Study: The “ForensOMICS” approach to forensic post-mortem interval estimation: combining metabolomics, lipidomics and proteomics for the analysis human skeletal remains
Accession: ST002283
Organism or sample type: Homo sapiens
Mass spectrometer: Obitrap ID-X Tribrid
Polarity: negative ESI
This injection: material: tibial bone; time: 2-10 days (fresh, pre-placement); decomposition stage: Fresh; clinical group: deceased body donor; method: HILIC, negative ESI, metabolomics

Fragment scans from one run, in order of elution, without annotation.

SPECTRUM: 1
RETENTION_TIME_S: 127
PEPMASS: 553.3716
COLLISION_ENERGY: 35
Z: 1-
Product m/z	Abund
95.1253	82
96.9034	78
100.9330	88
158.9748	134
181.1223	90
193.1603	87
197.1168	239
213.1479	90
225.1116	210
243.1221	102
246.7894	77
253.2156	198
255.2313	291
553.3724	999

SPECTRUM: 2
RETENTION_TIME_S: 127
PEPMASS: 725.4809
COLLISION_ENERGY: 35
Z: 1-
Product m/z	Abund
125.0970	81
190.0530	89
235.9973	86
250.0517	90
265.1917	90
272.8347	103
293.2126	263
298.9494	91
321.2109	403
452.9203	97
471.8846	94
501.4202	93
518.9387	92
520.5690	90
725.4855	999

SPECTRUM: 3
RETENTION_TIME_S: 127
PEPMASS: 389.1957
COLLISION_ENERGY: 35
Product m/z	Abund
96.9595	199
123.1426	34
286.0348	36
321.2087	999
358.0141	33
371.2514	39
378.3470	34

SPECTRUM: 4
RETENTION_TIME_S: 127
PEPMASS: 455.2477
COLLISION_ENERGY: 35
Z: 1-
Product m/z	Abund
242.8082	122
257.2502	114
272.2291	197
294.1214	107
321.2088	999
389.1965	197
411.2436	140
448.7032	114

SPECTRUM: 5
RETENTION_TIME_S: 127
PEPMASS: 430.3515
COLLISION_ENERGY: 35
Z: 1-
Product m/z	Abund
100.9330	946
127.8884	409
138.1259	403
158.9746	999
210.2390	453
229.7923	428
234.2799	448
256.2519	443
346.3816	432

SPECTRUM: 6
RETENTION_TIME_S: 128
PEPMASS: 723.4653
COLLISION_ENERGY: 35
Product m/z	Abund
282.2774	244
297.2437	248
319.2318	897
372.9820	242
467.5517	238
569.6219	254
625.4189	230
723.4717	999

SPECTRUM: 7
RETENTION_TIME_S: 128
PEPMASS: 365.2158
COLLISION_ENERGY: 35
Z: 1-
Product m/z	Abund
77.0122	80
105.1100	133
255.2314	156
297.2418	999

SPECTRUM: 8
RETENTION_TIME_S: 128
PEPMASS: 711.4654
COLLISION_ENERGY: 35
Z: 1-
Product m/z	Abund
84.9234	167
125.0968	316
139.0010	185
261.1342	160
281.2491	207
316.9469	166
320.3794	153
346.1668	144
527.8353	154
537.8400	161
607.5365	175
647.3380	279
667.2446	177
711.4701	999

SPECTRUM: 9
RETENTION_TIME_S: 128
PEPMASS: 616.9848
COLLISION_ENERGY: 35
Product m/z	Abund
84.9901	220
151.1528	67
190.9313	60
276.7184	60
305.1623	75
375.2382	134
386.0718	74
423.0135	65
462.2832	84
471.7404	69
480.2950	999
481.2976	220
482.3880	65
554.4439	72
570.3433	358
571.3483	159
592.5015	71

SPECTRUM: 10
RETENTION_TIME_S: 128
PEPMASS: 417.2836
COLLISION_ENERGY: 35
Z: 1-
Product m/z	Abund
84.0085	230
146.1895	155
207.9056	153
274.8501	170
281.2471	999
282.9352	168

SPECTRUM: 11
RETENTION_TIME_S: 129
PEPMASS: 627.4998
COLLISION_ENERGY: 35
Product m/z	Abund
85.9052	40
87.9275	41
150.0933	43
171.8315	40
194.1571	39
227.0769	51
234.1883	41
239.0018	42
277.2153	65
295.2263	999
297.2414	46
317.9616	43
369.2331	39
406.9590	36
414.1312	42
479.6810	40
498.3540	46

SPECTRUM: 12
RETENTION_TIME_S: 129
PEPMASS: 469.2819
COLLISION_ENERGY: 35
Product m/z	Abund
93.0263	184
106.9905	180
112.9849	999
125.0968	289
159.9166	196
173.9406	170
180.9718	231
213.7969	201
225.1847	313
242.2022	176
248.9587	218
253.2159	354
315.0600	232
333.0716	551
423.1216	610
469.2818	989

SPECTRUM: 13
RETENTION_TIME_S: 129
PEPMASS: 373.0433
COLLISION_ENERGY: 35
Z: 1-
Product m/z	Abund
160.1777	257
174.1749	361
225.0056	275
231.8715	315
251.2963	353
254.8581	305
266.7136	300
305.2127	516
343.2888	291
357.0127	999

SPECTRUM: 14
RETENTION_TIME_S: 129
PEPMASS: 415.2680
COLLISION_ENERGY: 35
Product m/z	Abund
66.9196	277
102.0554	999
135.0246	308
150.0616	272
173.0156	294
178.8094	311
205.8857	290
226.7663	289
253.1376	293
316.9855	295
355.2480	275

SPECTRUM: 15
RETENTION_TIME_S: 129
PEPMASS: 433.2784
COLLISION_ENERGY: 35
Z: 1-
Product m/z	Abund
77.8756	65
100.9131	71
149.0086	370
165.0400	999
295.2269	85
297.2420	184
314.1271	70
365.2303	184
411.8597	69

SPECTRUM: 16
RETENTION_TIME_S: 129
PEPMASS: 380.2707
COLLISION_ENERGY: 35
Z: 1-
Product m/z	Abund
65.0873	755
138.9455	859
149.1322	845
216.9936	811
253.0892	931
337.1805	999

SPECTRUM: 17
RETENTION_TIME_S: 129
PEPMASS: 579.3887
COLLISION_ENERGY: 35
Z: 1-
Product m/z	Abund
80.9973	56
112.9852	112
179.1068	124
197.1171	330
197.1397	52
217.1925	58
225.1118	79
225.8512	55
281.2471	549
365.7986	63
393.8457	59
403.1086	58
434.8460	51
516.8326	55
579.3882	999

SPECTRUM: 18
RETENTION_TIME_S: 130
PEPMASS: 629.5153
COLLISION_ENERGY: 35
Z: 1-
Product m/z	Abund
92.0233	34
295.2260	59
297.2420	999
599.6177	34

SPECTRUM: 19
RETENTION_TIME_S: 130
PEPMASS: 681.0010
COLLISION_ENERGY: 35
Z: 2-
Product m/z	Abund
124.2298	139
128.8325	146
138.0354	174
147.2883	190
147.2977	273
147.3065	632
147.3175	582
147.3257	230
147.5101	156
170.9899	999
173.4013	691
173.4108	580
257.1896	202
274.3761	193
351.5437	175
356.1982	165
373.3113	191
477.5839	198
616.9859	507

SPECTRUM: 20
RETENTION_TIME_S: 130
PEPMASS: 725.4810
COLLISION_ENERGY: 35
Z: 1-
Product m/z	Abund
125.0969	85
140.0343	68
179.8394	86
225.1133	112
250.1987	77
255.2331	203
293.2126	134
329.2332	134
409.4963	94
495.7628	98
515.8040	78
577.7587	78
613.0720	98
725.4865	999

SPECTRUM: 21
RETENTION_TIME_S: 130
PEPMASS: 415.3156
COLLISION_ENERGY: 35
Product m/z	Abund
79.0700	210
102.0553	999
103.9410	230
107.9854	278
145.8793	232
184.8673	237
193.2298	229
240.7822	282
265.2937	248

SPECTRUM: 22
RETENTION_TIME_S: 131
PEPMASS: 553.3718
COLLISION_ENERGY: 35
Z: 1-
Product m/z	Abund
72.9887	100
112.9220	97
130.9426	125
158.9744	127
197.1171	304
225.1122	122
253.1626	86
253.2162	132
255.2316	461
268.9527	85
281.2471	99
314.3036	94
543.5858	92
553.3723	999

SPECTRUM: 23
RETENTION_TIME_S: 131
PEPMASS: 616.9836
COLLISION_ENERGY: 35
Product m/z	Abund
84.9900	178
91.9717	70
320.1912	67
343.1696	69
375.2361	158
480.2950	999
481.2978	281
570.3448	706
571.3474	228

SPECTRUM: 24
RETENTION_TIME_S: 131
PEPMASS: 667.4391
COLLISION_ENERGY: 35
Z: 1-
Product m/z	Abund
86.0283	71
105.1126	72
125.0963	224
155.8155	79
187.0965	168
243.1226	81
253.2162	195
255.2311	92
262.0683	73
281.2476	104
377.3130	85
391.2117	71
465.4312	77
478.1839	67
636.4835	81
667.4401	999

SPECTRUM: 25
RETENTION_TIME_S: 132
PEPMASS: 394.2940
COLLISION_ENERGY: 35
Product m/z	Abund
69.9303	773
98.8693	823
153.0121	911
273.2681	999

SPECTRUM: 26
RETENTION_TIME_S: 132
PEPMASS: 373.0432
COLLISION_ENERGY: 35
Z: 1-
Product m/z	Abund
80.0965	217
91.0215	267
175.1662	256
357.0119	999

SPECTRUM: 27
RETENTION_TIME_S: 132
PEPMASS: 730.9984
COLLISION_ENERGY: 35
Product m/z	Abund
84.9903	151
87.8720	171
100.9334	203
134.9876	999
146.8325	188
257.9340	194
297.2434	210
298.2475	265
361.3848	195
399.3921	186
456.6599	179
462.2882	556
552.3381	540
594.3792	383
684.4370	941

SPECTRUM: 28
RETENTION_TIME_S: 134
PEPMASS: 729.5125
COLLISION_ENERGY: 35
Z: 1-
Product m/z	Abund
87.0633	156
117.9117	134
170.1378	130
206.2108	130
281.9264	133
297.2441	999
321.3080	142
329.2343	298
340.0927	134
398.3787	147
499.5813	123
583.5884	120

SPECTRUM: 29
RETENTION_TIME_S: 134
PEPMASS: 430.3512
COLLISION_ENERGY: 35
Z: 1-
Product m/z	Abund
99.0079	999
107.0552	453
147.1653	445
343.7975	342

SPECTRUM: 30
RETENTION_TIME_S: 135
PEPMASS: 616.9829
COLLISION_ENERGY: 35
Product m/z	Abund
84.9899	65
239.8060	61
272.8283	70
334.1468	75
375.2370	152
383.1732	62
462.2862	112
480.2950	999
480.9750	62
481.2973	256
570.3437	442
571.3463	190

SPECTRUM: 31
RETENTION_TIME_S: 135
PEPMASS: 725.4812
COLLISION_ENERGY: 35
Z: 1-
Product m/z	Abund
125.0966	161
126.0133	149
152.9874	127
225.1128	147
273.2735	133
294.1512	154
295.2276	202
311.2879	130
377.1304	159
465.3542	142
574.5941	137
599.3890	134
665.5009	138
725.4874	999

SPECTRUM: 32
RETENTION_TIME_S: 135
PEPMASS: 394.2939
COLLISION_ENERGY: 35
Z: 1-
Product m/z	Abund
66.8949	811
100.9127	999
199.8664	901
318.7204	844

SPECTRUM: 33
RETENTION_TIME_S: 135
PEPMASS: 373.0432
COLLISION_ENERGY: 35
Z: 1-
Product m/z	Abund
89.0903	734
146.9604	999
182.0059	861
296.7236	936
326.2255	867

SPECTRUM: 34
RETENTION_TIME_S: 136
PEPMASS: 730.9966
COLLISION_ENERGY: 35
Product m/z	Abund
134.9877	999
220.9883	176
297.2426	172
333.1053	121
462.2876	370
471.9183	112
552.3389	476
589.3915	122
594.3837	280
679.9421	112
680.8118	146
684.4352	420
685.4384	134
703.0463	124

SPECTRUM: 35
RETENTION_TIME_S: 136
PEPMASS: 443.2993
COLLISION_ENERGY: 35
Product m/z	Abund
69.0340	687
102.9564	158
110.9752	272
113.0237	999
121.9222	142
127.1015	150
145.0495	144
193.7721	150
224.0286	121
255.2309	252
373.4229	142
433.4890	165

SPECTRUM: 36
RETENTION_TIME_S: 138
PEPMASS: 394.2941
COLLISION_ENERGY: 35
Product m/z	Abund
70.9655	850
78.8759	805
99.9435	838
172.1864	846
216.7574	999
274.8517	956
310.1771	950
349.1471	873
381.3848	976

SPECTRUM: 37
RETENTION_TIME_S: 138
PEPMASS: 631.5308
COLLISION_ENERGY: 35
Product m/z	Abund
92.8622	92
100.9329	94
153.9287	88
275.1170	105
279.1621	96
299.2574	999
361.7152	96
367.0185	94
463.9209	101

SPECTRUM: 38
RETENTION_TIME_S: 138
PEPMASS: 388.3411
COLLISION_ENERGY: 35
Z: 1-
Product m/z	Abund
65.0631	320
89.0237	999
168.0670	330
324.8409	346

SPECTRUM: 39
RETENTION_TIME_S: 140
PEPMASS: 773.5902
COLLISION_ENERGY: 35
Product m/z	Abund
95.0149	214
100.9329	455
111.8698	285
115.9200	349
117.8697	337
158.9745	644
188.0042	413
208.9259	408
228.2477	436
234.9347	418
273.8660	405
275.8608	483
327.2310	999
327.2887	697
381.0586	507
420.7231	521
463.2846	638
528.6301	467
595.3824	869
609.3528	508
697.4235	629
709.4222	646

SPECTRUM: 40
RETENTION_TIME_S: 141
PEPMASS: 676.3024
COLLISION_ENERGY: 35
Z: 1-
Product m/z	Abund
92.8636	65
112.9849	999
121.9733	69
125.8567	77
164.8385	62
180.9722	129
201.0188	63
241.7782	67
348.8387	69
394.0472	61
499.6836	59
500.4581	78

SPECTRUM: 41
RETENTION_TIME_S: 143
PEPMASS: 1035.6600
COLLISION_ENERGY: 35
Product m/z	Abund
114.1353	41
158.8491	67
255.2314	848
324.3899	70
480.3071	999
540.3275	312
749.7642	70

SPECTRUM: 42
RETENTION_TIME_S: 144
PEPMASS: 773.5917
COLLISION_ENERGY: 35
Product m/z	Abund
142.1548	265
204.1681	364
218.0285	337
284.0632	368
441.3188	406
586.8855	407
595.3839	413
638.4624	398
727.4806	999

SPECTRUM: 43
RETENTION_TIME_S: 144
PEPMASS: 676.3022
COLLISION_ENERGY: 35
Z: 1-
Product m/z	Abund
112.9849	999
180.9721	125

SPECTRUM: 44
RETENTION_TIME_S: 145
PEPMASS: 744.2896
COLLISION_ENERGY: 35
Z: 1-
Product m/z	Abund
101.8503	42
112.9848	999
128.0303	41
164.8065	52
179.8408	56
180.9723	112
248.9585	236
356.6887	74
411.3265	60
439.5295	62
478.9428	60
736.4395	66

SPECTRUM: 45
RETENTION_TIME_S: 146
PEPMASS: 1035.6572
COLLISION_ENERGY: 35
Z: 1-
Product m/z	Abund
215.2568	31
255.2313	813
385.2719	37
480.3073	999
540.3277	161
650.1083	40

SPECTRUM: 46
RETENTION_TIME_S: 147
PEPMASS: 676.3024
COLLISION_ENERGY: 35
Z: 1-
Product m/z	Abund
112.9849	999
180.9720	149
355.3151	31
480.3067	39
630.3111	36

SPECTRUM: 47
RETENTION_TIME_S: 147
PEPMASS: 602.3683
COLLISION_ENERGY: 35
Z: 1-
Product m/z	Abund
199.1031	66
211.8028	69
230.8201	70
303.2310	999
513.3842	74
514.3366	66

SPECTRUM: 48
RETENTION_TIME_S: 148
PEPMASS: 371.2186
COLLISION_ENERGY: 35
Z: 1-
Product m/z	Abund
130.8828	122
303.2311	999
308.3662	126
371.2186	312

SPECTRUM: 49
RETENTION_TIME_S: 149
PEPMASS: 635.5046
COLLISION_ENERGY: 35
Product m/z	Abund
112.9848	99
259.2418	56
303.2311	999

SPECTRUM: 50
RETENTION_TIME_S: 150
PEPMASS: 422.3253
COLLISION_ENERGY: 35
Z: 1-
Product m/z	Abund
78.9587	184
89.0237	203
102.1316	153
133.0108	157
161.9233	167
225.9985	422
244.0088	999
245.9581	175
376.1051	834
402.2347	149

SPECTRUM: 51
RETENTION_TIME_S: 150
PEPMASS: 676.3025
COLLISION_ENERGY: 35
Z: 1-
Product m/z	Abund
112.9849	999
152.1137	120
180.9719	196
257.7425	107
297.2965	109
303.2327	151
304.2345	256
425.8904	108
554.3154	126
630.3130	149
